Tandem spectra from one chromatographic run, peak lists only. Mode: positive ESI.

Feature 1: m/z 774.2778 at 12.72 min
116.0507 15
124.9975 21
172.1138 14
184.0713 60
185.0757 13
415.1862 15
421.3380 28
455.1246 100
456.1262 28
457.1227 52
458.1282 17
771.5876 17
772.5040 21
772.6166 24

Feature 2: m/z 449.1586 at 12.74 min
116.0517 5
150.1236 4
172.1136 7
210.0922 9
243.0703 100
244.0744 18
245.0654 10
430.2750 8
447.1547 43
447.3531 18

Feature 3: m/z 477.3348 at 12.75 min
107.0491 11
149.0599 5
172.1196 7
173.1188 7
177.1165 5
421.3135 5
433.2670 5
435.2563 11
439.1286 9
474.3063 6
475.1013 8
475.3156 44
475.3943 16
477.3296 100

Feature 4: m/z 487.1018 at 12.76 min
123.1179 12
156.1361 100
157.1446 18
172.1157 17
186.0842 12
311.2919 14
423.1478 20
447.2586 12
447.3127 12
484.2860 15
484.3502 16
484.4707 32
485.3735 85
485.4698 24

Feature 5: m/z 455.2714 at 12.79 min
154.1526 10
173.1186 10
203.1150 9
401.2275 12
414.2879 14
435.3229 14
452.4185 16
452.5074 10
453.1443 11
453.2486 10
453.3319 19
453.4202 17
453.5189 15
455.2675 100

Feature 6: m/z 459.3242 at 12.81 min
156.1355 58
161.1260 54
167.9906 100
241.1937 74
391.2638 60
392.3156 79
418.2626 58
418.9508 58
420.0738 56
439.3531 58
440.3590 74
457.3057 95
457.3522 59
457.4422 91

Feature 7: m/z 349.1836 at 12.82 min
124.9974 10
127.1425 13
167.9854 11
184.0717 39
238.1159 11
264.2644 54
285.2145 11
289.2485 12
294.1840 15
311.1618 10
311.2305 15
343.2808 10
347.2838 15
349.1792 100

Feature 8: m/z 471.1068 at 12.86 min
116.0557 32
128.1385 11
172.1150 35
194.9453 9
200.9500 11
262.1601 9
312.2982 9
329.2374 8
393.3025 9
468.4514 23
468.5702 10
469.3718 14
469.4500 16
471.1006 100

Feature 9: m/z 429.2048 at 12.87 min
107.0821 10
116.0521 9
158.9670 10
172.1138 19
195.1371 9
226.1673 9
226.9514 19
369.2738 9
426.7559 9
426.8175 11
427.2883 25
427.3410 15
427.3923 9
429.1989 100

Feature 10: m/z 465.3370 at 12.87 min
116.0506 6
124.1092 5
183.1838 9
311.2948 5
361.3128 5
381.3256 4
393.7605 5
427.2936 5
438.4284 5
447.3268 7
448.3229 7
463.1453 5
463.3223 9
465.3304 100

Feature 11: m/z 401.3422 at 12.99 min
111.1176 9
157.0999 11
176.1209 10
187.1488 10
190.1199 10
203.1481 11
223.1474 10
264.2644 20
310.3055 9
339.1943 10
357.3169 10
383.3334 16
399.2704 12
401.3407 100

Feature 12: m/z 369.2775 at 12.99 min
109.1003 8
128.9522 8
151.1468 10
169.9870 8
211.2492 9
324.3436 10
329.2457 17
340.2874 8
366.2427 9
366.8562 8
367.2031 9
367.2321 13
367.3045 14
369.2768 100

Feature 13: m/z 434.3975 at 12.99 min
91.0567 3
119.0870 4
130.9760 3
149.0937 3
184.0741 4
200.1834 3
227.1369 3
267.1689 4
268.2640 5
269.2896 4
392.2962 5
419.3055 3
432.3750 4
434.3959 100

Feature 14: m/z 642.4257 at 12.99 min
135.0061 21
150.1283 26
151.1248 20
173.0832 37
217.1072 40
265.2746 44
359.2607 21
471.1022 42
600.4672 24
639.3991 35
640.4022 29
640.5798 25
640.9128 20
642.4220 100

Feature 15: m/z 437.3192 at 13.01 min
151.1469 5
184.0715 5
264.2676 5
268.2613 12
367.3216 5
391.2996 5
422.3269 7
434.3975 23
435.2518 9
435.2959 6
435.3244 6
435.3662 11
435.4006 8
437.3165 100

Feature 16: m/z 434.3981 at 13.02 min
110.1046 14
168.9896 14
187.0890 15
252.1355 15
260.1491 13
268.2645 39
269.2635 14
281.1552 14
307.2422 14
313.2188 13
404.2988 14
426.2870 18
432.3321 19
434.3967 100

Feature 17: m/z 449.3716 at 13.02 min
140.0708 8
161.0368 6
167.9930 65
168.9952 6
169.9886 9
175.9573 6
179.9982 7
263.2332 6
327.1383 6
411.2594 7
426.3157 7
446.3660 10
447.3527 21
449.3712 100

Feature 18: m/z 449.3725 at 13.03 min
109.1068 3
116.9857 3
136.1163 3
144.1062 2
167.9928 16
169.0021 6
169.9898 3
180.1400 3
216.9308 3
310.3111 7
409.3069 3
447.3239 4
447.3593 7
449.3730 100

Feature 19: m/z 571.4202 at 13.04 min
135.1244 3
150.1276 7
172.1133 6
257.2271 3
339.2354 3
503.1909 3
531.3696 3
555.2632 3
568.4164 3
568.5753 3
569.3904 5
569.4588 11
569.5700 4
571.4191 100

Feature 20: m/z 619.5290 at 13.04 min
150.1290 13
206.0104 15
207.0149 6
291.9406 7
296.0602 7
323.2556 10
351.9610 9
475.9928 7
477.9933 16
540.0041 29
558.0177 8
617.3071 21
617.4785 23
619.5278 100

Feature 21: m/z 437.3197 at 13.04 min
91.0551 10
123.1199 10
144.0799 10
172.1154 9
180.1053 9
216.1460 10
225.1711 9
320.2677 10
393.3145 10
421.3098 11
434.3546 9
435.3306 32
435.3819 12
437.3179 100

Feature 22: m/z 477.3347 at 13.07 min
95.0889 4
173.1157 3
275.0239 4
426.2597 4
435.3250 4
435.3655 3
437.2897 4
456.8676 3
459.3167 4
474.2997 4
474.4041 4
475.3239 21
475.4037 4
477.3322 100

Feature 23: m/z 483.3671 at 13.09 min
150.1345 9
169.9983 6
282.2790 6
441.3157 6
443.3320 8
445.3568 7
480.3592 8
480.4570 11
480.5448 21
481.3287 11
481.3654 14
481.4644 11
481.5580 6
483.3660 100

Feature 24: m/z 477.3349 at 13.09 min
107.0526 3
137.1147 4
149.0613 3
150.1267 4
167.9932 3
406.3041 4
435.3577 3
441.3103 3
447.3344 4
459.3221 3
475.1061 13
475.3230 34
475.3959 6
477.3356 100

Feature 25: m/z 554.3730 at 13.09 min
150.1268 11
294.9401 3
330.2719 4
337.0992 5
511.4005 8
512.3976 4
513.4118 5
551.3763 6
551.5338 4
551.6302 13
552.3941 5
552.5449 8
552.6414 4
554.3729 100

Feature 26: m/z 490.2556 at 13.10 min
150.1286 5
151.1319 1
156.1362 1
172.9932 4
174.0023 1
334.1182 5
335.1182 2
361.1023 10
362.1022 5
363.0976 2
447.3236 2
447.3772 1
488.4324 2
490.2562 100

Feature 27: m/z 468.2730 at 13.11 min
130.1574 34
156.1380 38
172.1131 31
279.1518 26
339.1223 100
340.1257 35
377.2957 26
378.3063 48
427.3052 22
465.3377 44
465.4356 18
466.3452 20
466.4393 55
466.5343 58

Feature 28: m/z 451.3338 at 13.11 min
167.9946 18
169.1097 21
194.0086 36
195.0054 19
230.2414 15
239.1837 14
283.2803 23
310.3427 14
405.3249 15
413.2849 19
447.1372 16
449.2610 27
449.3430 36
451.3376 100

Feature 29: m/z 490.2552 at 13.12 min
150.1264 5
172.1165 4
173.9958 5
193.9995 5
223.0897 5
334.1101 5
355.2616 3
361.1003 13
362.0999 7
447.3278 4
449.2763 5
475.3074 4
488.4223 8
490.2502 100

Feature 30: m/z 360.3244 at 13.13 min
124.1206 12
158.9652 20
172.1152 12
177.1594 12
184.0758 14
208.0897 11
209.1014 15
226.9483 29
271.2480 14
356.2549 10
357.2736 11
358.2561 13
358.3638 16
360.3231 100

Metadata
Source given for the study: mixed oral bacterial isolates
MS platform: maXis
Material: biofilm extract
Project: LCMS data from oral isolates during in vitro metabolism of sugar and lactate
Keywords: oral bacteria
MassIVE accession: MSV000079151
